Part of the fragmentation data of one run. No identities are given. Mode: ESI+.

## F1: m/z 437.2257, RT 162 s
ABUNDANT:
437.2284
LESS ABUNDANT:
57.0203; 59.0497; 86.0964; 87.0443; 89.0598; 103.0390; 133.0862; 149.0243; 330.8369; 352.3097

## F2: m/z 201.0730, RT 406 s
ABUNDANT:
201.0736
LESS ABUNDANT:
128.1435
LOW ABUNDANCE:
76.0701

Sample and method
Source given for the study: environmental samples
Acquired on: Q Exactive
Preparation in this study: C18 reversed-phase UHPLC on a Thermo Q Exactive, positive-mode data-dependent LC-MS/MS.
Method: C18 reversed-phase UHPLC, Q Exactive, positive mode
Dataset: EMP 500 Metabolomics
Tags: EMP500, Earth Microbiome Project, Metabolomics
